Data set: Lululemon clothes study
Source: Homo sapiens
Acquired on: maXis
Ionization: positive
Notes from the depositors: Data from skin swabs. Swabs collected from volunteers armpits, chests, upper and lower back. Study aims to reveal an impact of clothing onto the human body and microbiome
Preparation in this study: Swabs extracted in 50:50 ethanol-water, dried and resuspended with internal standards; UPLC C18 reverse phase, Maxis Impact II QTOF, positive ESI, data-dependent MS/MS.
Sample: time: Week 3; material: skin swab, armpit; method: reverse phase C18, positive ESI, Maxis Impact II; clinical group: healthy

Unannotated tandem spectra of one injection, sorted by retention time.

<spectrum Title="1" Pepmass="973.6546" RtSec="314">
<mass_to_charge>268.262 269.266 270.268 277.207 371.325 372.329 373.336 393.305 395.313 805.480</mass_to_charge>
<relInt>9999 2824 517 517 8334 1601 984 996 479 517</relInt>
</spectrum>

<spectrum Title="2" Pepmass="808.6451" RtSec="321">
<mass_to_charge>242.251 278.281 288.263 308.294 309.294 326.304 344.316 345.320 465.346 808.650</mass_to_charge>
<relInt>855 1180 773 9076 1533 2822 9999 2986 2279 3745</relInt>
</spectrum>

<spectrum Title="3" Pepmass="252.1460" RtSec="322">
<mass_to_charge>169.051 174.092 177.070 197.116 203.114 207.064 231.081 231.125 249.098 252.146</mass_to_charge>
<relInt>1584 4257 1683 1683 1584 1881 1584 3117 1683 9999</relInt>
</spectrum>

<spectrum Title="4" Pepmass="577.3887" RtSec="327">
<mass_to_charge>213.140 250.140 265.105 265.139 295.168 320.202 337.105 338.109 575.334 577.391</mass_to_charge>
<relInt>199 173 220 413 184 173 1970 556 235 9999</relInt>
</spectrum>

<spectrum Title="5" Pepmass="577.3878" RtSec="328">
<mass_to_charge>101.061 245.137 265.147 331.222 337.103 338.111 411.262 541.375 575.349 577.390</mass_to_charge>
<relInt>1186 1243 1271 1158 4436 1752 1214 1214 1299 9999</relInt>
</spectrum>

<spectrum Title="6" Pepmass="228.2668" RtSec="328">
<mass_to_charge>95.082 105.035 107.084 111.120 121.102 127.071 205.091 209.151 210.110 228.267</mass_to_charge>
<relInt>853 720 826 853 773 826 773 826 1067 9999</relInt>
</spectrum>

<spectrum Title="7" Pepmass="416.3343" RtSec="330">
<mass_to_charge>85.033 133.062 135.121 175.088 227.127 229.140 245.132 345.700 414.326 416.335</mass_to_charge>
<relInt>765 1996 784 597 671 802 690 671 690 9999</relInt>
</spectrum>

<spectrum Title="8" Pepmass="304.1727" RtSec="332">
<mass_to_charge>83.082 113.059 114.064 193.124 195.203 258.274 270.117 279.130 284.302 287.151</mass_to_charge>
<relInt>1111 9999 1953 909 842 1077 1178 1010 1246 1616</relInt>
</spectrum>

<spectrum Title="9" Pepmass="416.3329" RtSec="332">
<mass_to_charge>81.073 151.074 209.152 227.127 287.145 313.295 379.343 399.237 414.316 416.336</mass_to_charge>
<relInt>1970 1616 1717 2020 1566 1666 1717 2221 2524 9999</relInt>
</spectrum>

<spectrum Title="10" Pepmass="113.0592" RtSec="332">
<mass_to_charge>95.059 113.059</mass_to_charge>
<relInt>2118 9999</relInt>
</spectrum>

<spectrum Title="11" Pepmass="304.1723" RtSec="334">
<mass_to_charge>81.069 113.060 114.064 191.143 245.132 254.285 284.294 285.294 287.145 302.305</mass_to_charge>
<relInt>927 9999 1341 756 781 1439 1512 951 1268 1708</relInt>
</spectrum>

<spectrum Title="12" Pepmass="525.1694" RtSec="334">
<mass_to_charge>99.082 117.091 157.123 158.124 215.161 390.191 403.134 471.344 493.329 525.172</mass_to_charge>
<relInt>939 1186 2170 1208 1387 984 1074 1096 962 9999</relInt>
</spectrum>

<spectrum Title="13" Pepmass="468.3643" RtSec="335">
<mass_to_charge>109.059 119.086 127.111 175.145 190.068 268.154 289.241 448.206 466.248 468.371</mass_to_charge>
<relInt>1621 1487 1487 2162 1621 1756 1621 1802 2297 9999</relInt>
</spectrum>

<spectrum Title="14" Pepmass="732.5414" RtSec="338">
<mass_to_charge>117.089 149.136 175.129 234.178 291.225 355.123 589.297 715.522 729.440 732.544</mass_to_charge>
<relInt>3632 1642 2737 2588 2239 1841 1891 2785 2090 9999</relInt>
</spectrum>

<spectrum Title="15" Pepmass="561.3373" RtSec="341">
<mass_to_charge>94.074 157.083 187.136 261.162 278.147 291.254 339.211 399.192 552.752 561.340</mass_to_charge>
<relInt>557 469 572 484 440 440 469 454 572 9999</relInt>
</spectrum>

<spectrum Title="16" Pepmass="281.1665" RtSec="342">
<mass_to_charge>99.083 133.065 174.093 187.114 191.061 203.110 212.079 231.087 232.126 281.170</mass_to_charge>
<relInt>1410 2564 1582 1368 2949 2949 1410 2608 1539 9999</relInt>
</spectrum>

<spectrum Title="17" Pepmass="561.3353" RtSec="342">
<mass_to_charge>95.084 113.061 193.107 195.084 211.067 245.138 376.216 408.186 559.327 561.338</mass_to_charge>
<relInt>917 917 945 1232 1003 917 1203 1548 1376 9999</relInt>
</spectrum>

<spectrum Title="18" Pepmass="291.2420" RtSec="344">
<mass_to_charge>141.099 167.148 167.957 215.162 231.215 247.045 249.060 273.094 278.106 291.239</mass_to_charge>
<relInt>1813 1937 2063 2063 1937 1875 1937 1875 1999 9999</relInt>
</spectrum>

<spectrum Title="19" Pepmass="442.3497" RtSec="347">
<mass_to_charge>93.070 116.116 231.193 275.100 280.160 287.210 364.140 423.330 440.334 442.354</mass_to_charge>
<relInt>2190 2071 1775 1953 1775 1775 2071 2722 2307 9999</relInt>
</spectrum>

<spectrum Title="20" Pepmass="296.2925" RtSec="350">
<mass_to_charge>93.068 109.103 118.086 135.119 157.098 185.012 192.108 261.188 279.197 296.294</mass_to_charge>
<relInt>716 763 668 597 668 787 692 620 716 9999</relInt>
</spectrum>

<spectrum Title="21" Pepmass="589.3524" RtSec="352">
<mass_to_charge>164.083 177.117 193.133 227.126 471.265 505.428 580.815 587.317 587.360 589.352</mass_to_charge>
<relInt>2866 2420 2292 3440 2739 2420 2484 2739 2549 9999</relInt>
</spectrum>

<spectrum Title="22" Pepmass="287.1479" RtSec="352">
<mass_to_charge>93.068 113.060 114.067 149.132 157.063 159.033 171.149 240.230 253.178 269.299</mass_to_charge>
<relInt>1422 9999 1863 1568 1323 1666 1765 1274 1520 2059</relInt>
</spectrum>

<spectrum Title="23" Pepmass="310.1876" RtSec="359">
<mass_to_charge>174.135 191.054 203.109 209.064 231.083 249.101 281.176 289.131 291.165 310.191</mass_to_charge>
<relInt>1211 1460 1273 1957 1428 1398 1305 1615 1211 9999</relInt>
</spectrum>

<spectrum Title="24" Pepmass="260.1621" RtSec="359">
<mass_to_charge>97.061 141.148 174.094 191.060 203.082 203.111 227.159 231.141 248.100 260.161</mass_to_charge>
<relInt>1476 1271 1803 1476 1476 3156 1311 1229 1271 9999</relInt>
</spectrum>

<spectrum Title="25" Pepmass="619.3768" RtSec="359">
<mass_to_charge>159.119 215.136 238.123 239.145 250.161 302.210 310.190 323.185 559.320 619.379</mass_to_charge>
<relInt>619 657 600 657 561 696 754 580 716 9999</relInt>
</spectrum>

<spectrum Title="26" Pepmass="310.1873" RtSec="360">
<mass_to_charge>195.108 203.110 204.114 232.127 249.096 250.108 261.146 291.161 293.211 310.189</mass_to_charge>
<relInt>1591 2425 1250 3031 1932 1174 1326 1326 1212 9999</relInt>
</spectrum>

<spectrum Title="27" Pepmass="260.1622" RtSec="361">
<mass_to_charge>121.086 135.119 154.072 173.045 176.085 182.111 203.112 231.146 241.144 260.165</mass_to_charge>
<relInt>1554 1554 1814 1606 1916 1710 4040 1606 1865 9999</relInt>
</spectrum>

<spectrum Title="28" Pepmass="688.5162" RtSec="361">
<mass_to_charge>131.107 132.110 175.130 189.149 207.160 247.186 291.221 305.230 671.498 688.518</mass_to_charge>
<relInt>3225 793 680 1511 579 945 731 1158 1549 9999</relInt>
</spectrum>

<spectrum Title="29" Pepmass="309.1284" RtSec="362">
<mass_to_charge>99.041 125.090 145.071 203.110 251.205 264.206 281.169 291.196 307.309 309.130</mass_to_charge>
<relInt>449 435 674 871 478 449 520 759 492 9999</relInt>
</spectrum>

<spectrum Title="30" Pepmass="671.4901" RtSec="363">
<mass_to_charge>131.107 149.117 189.149 190.153 233.172 247.192 310.311 328.321 669.422 671.496</mass_to_charge>
<relInt>9999 1637 4133 1684 1758 1660 4665 2837 3103 1455</relInt>
</spectrum>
